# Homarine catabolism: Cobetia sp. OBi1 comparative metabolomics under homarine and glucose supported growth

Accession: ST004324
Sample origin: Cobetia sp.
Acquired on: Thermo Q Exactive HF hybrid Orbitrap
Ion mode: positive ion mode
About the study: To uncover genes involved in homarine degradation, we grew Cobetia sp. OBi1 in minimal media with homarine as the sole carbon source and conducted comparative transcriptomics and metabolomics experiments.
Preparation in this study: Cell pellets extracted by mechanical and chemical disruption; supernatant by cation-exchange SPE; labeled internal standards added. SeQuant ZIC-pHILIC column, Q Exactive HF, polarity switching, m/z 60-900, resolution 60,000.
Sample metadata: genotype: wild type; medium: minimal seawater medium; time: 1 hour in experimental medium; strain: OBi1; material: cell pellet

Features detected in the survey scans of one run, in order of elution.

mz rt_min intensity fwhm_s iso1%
224.979 14.40 2.4e4 66 -
161.092 14.40 1.5e4 12 -
236.998 14.40 1.5e4 13 -
141.074 14.40 1.4e4 10 -
259.022 14.40 9.8e3 30 -
375.980 14.40 8.8e3 10 -
256.030 14.42 2.2e4 12 -
278.013 14.42 1.1e4 11 -
315.068 14.42 9.8e3 10 -
284.870 14.44 8.5e3 27 -
398.937 14.46 1.5e4 12 -
357.099 14.46 8.4e3 73 -
274.033 14.48 2.7e4 9 -
278.988 14.48 2.2e4 11 -
300.969 14.48 2.1e4 11 -
213.085 14.48 1.7e4 60 -
336.071 14.48 1.1e4 12 -
310.009 14.57 2.4e4 11 -
276.921 14.57 9.9e3 131 -
314.964 14.57 8.8e3 11 -
198.008 14.59 1.0e4 68 -
536.166 14.59 7.7e3 15 -
112.062 14.61 7.4e4 22 -
96.056 14.61 3.6e4 23 -
120.056 14.61 2.1e4 22 -
120.081 14.61 8.7e3 23 -
97.051 14.61 8.5e3 14 -
180.088 14.63 2.4e4 9 -
141.074 14.63 1.6e4 8 -
85.051 14.63 1.3e4 19 -
223.945 14.65 1.4e4 56 -
502.003 14.65 1.3e4 14 -
164.921 14.67 7.7e4 65 -
444.032 14.67 1.9e4 18 -
204.913 14.67 1.2e4 61 -
283.019 14.67 1.2e4 50 -
547.972 14.67 8.0e3 13 -
262.898 14.67 7.7e3 60 -
718.280 14.68 3.6e4 12 36
190.108 14.68 2.8e4 243 -
180.895 14.68 1.8e4 73 -
156.077 14.70 2.1e4 105 -
426.022 14.70 8.7e3 11 -
431.014 14.72 7.8e3 35 -
119.082 14.74 4.1e4 134 -
179.035 14.78 1.7e4 17 -
219.048 14.78 7.5e3 30 -
350.040 14.80 1.7e4 11 -
180.109 14.80 1.3e4 239 -
270.148 14.80 8.2e3 56 -
157.074 14.81 3.2e4 102 -
111.069 14.81 8.2e3 84 -
344.032 14.85 8.4e3 8 -
157.061 14.89 7.9e3 61 -
730.244 14.91 4.4e4 14 36
406.146 14.92 2.5e4 11 -
308.091 14.92 1.9e4 11 -
752.226 14.92 1.3e4 12 -
378.905 14.96 7.7e3 50 -
483.992 14.96 7.5e3 10 -
254.939 14.98 9.4e3 74 -
156.102 15.01 7.9e3 181 -
324.077 15.03 8.3e3 85 -
298.903 15.03 7.9e3 65 -
158.922 15.03 7.7e3 26 -
143.101 15.05 8.3e3 118 -
170.027 15.07 7.5e3 12 -
464.082 15.18 1.8e4 16 -
286.249 15.18 1.1e4 45 -
313.997 15.20 3.1e4 231 -
469.939 15.20 1.1e4 46 -
124.004 15.20 7.8e3 38 -
536.166 15.30 7.8e3 59 -
147.077 15.32 4.7e4 5 -
183.161 15.32 8.5e3 147 -
114.559 15.38 8.3e3 70 -
397.974 15.38 7.9e3 91 -
254.148 15.43 6.4e4 23 -
419.141 15.43 1.0e4 30 -
406.146 15.43 1.0e4 12 -
422.036 15.43 8.7e3 11 -
215.139 15.43 8.1e3 15 -
603.025 15.47 4.7e4 12 15
716.264 15.47 4.6e4 12 35
625.007 15.47 2.2e4 12 -
405.010 15.47 2.1e4 12 -
276.130 15.47 1.9e4 22 -
180.088 15.49 2.7e4 12 -
581.042 15.49 9.1e3 9 -
84.045 15.51 5.2e4 27 -
147.076 15.51 5.1e4 4 -
161.092 15.51 3.1e4 5 -
141.074 15.51 2.8e4 3 -
262.888 15.51 1.6e4 4 -
144.066 15.51 1.1e4 59 -
71.050 15.51 7.9e3 167 -
140.143 15.51 7.6e3 11 -
96.056 15.53 6.6e4 16 -
86.097 15.53 3.7e4 30 -
212.074 15.53 3.5e4 25 -
